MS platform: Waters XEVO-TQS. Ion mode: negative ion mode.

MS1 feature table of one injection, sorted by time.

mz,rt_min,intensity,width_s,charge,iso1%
338.468,12.18,2.1e6,53,-,-
241.034,12.18,2.0e6,63,-,-
160.752,12.18,1.6e6,16,-,-
268.882,12.23,2.7e6,105,-,-
341.221,12.23,2.5e6,74,-,-
240.970,12.23,2.3e6,42,-,-
298.266,12.23,2.1e6,71,-,-
147.115,12.27,4.4e6,11,-,-
312.990,12.27,2.8e6,97,-,-
297.946,12.27,2.3e6,34,-,-
298.138,12.27,1.9e6,21,-,-
156.975,12.27,1.7e6,21,-,-
269.330,12.32,2.3e6,84,-,-
269.010,12.32,2.1e6,74,-,-
326.626,12.36,3.0e6,61,-,-
267.025,12.36,2.6e6,58,-,-
312.606,12.36,2.3e6,53,-,-
158.768,12.36,1.5e6,21,-,-
327.138,12.40,4.1e6,58,-,-
226.886,12.40,2.4e6,50,-,-
420.919,12.40,2.0e6,11,-,-
421.368,12.40,2.0e6,18,-,-
256.911,12.40,1.7e6,16,-,-
340.069,12.45,4.8e6,50,-,-
339.685,12.45,3.7e6,142,-,-
451.582,12.45,3.1e6,50,-,-
281.237,12.45,2.7e6,58,-,-
281.045,12.45,2.7e6,55,-,-
223.749,12.45,2.3e6,40,-,-
226.822,12.45,2.2e6,16,-,-
156.783,12.45,2.1e6,29,-,-
339.941,12.49,3.6e6,208,-,-
479.491,12.49,3.4e6,69,-,-
313.118,12.49,2.9e6,32,-,-
179.767,12.49,2.3e6,34,-,-
310.429,12.49,1.9e6,21,-,-
223.557,12.49,1.7e6,37,-,-
632.284,12.49,1.7e6,26,-,-
479.555,12.53,3.3e6,63,-,-
151.405,12.53,2.7e6,166,-,-
252.813,12.53,2.1e6,34,-,-
214.786,12.53,1.8e6,34,-,-
61.899,12.58,7.3e6,69,-,-
266.833,12.58,2.7e6,121,-,-
269.074,12.58,2.2e6,45,-,-
179.639,12.58,2.1e6,50,-,-
227.142,12.58,2.0e6,34,-,-
285.143,12.58,1.6e6,13,-,-
297.626,12.62,3.7e6,37,-,-
214.978,12.62,2.2e6,11,-,-
298.010,12.62,2.1e6,29,-,-
199.101,12.62,2.0e6,21,-,-
253.133,12.62,1.9e6,13,-,-
340.197,12.67,3.0e6,132,-,-
280.725,12.67,2.5e6,53,-,-
252.877,12.67,2.4e6,66,-,-
146.603,12.67,2.0e6,84,-,-
340.261,12.71,3.7e6,145,-,-
180.151,12.71,2.1e6,42,-,-
212.929,12.71,1.8e6,37,-,-
125.348,12.71,1.6e6,29,-,-
576.404,12.71,1.3e6,24,-,-
339.749,12.75,4.2e6,250,-,-
339.877,12.75,3.9e6,303,-,-
327.010,12.75,2.6e6,95,-,-
156.911,12.75,2.3e6,34,-,-
298.202,12.75,2.2e6,24,-,-
281.109,12.75,2.2e6,21,-,-
213.057,12.75,2.0e6,21,-,-
159.088,12.75,2.0e6,21,-,-
353.064,12.75,1.8e6,26,-,-
179.959,12.80,2.9e6,50,-,-
94.552,12.80,1.7e6,16,-,-
280.917,12.84,3.0e6,100,-,-
141.353,12.84,2.2e6,58,-,-
240.842,12.84,2.0e6,13,-,-
253.197,12.84,1.7e6,53,-,-
264.913,12.89,1.8e6,21,-,-
298.330,12.89,1.7e6,11,-,-
146.987,12.93,3.1e6,105,-,-
214.722,12.93,2.9e6,13,-,-
223.941,12.93,2.7e6,58,-,-
313.182,12.93,2.5e6,58,-,-
298.266,12.93,2.1e6,21,-,-
256.655,12.93,2.1e6,40,-,-
227.270,12.93,2.0e6,84,-,-
313.118,12.93,1.9e6,18,-,-
126.244,12.93,1.8e6,21,-,-
327.074,12.97,3.1e6,182,-,-
146.731,12.97,2.9e6,119,-,-
341.157,12.97,2.7e6,16,-,-
632.540,12.97,2.6e6,32,-,-
312.734,12.97,2.3e6,29,-,-
313.310,12.97,1.9e6,16,-,-
212.737,13.02,3.3e6,63,-,-
240.970,13.02,2.5e6,21,-,-
256.975,13.02,2.3e6,29,-,-
268.754,13.02,2.3e6,40,-,-
266.641,13.02,2.0e6,40,-,-
280.981,13.02,1.8e6,45,-,-
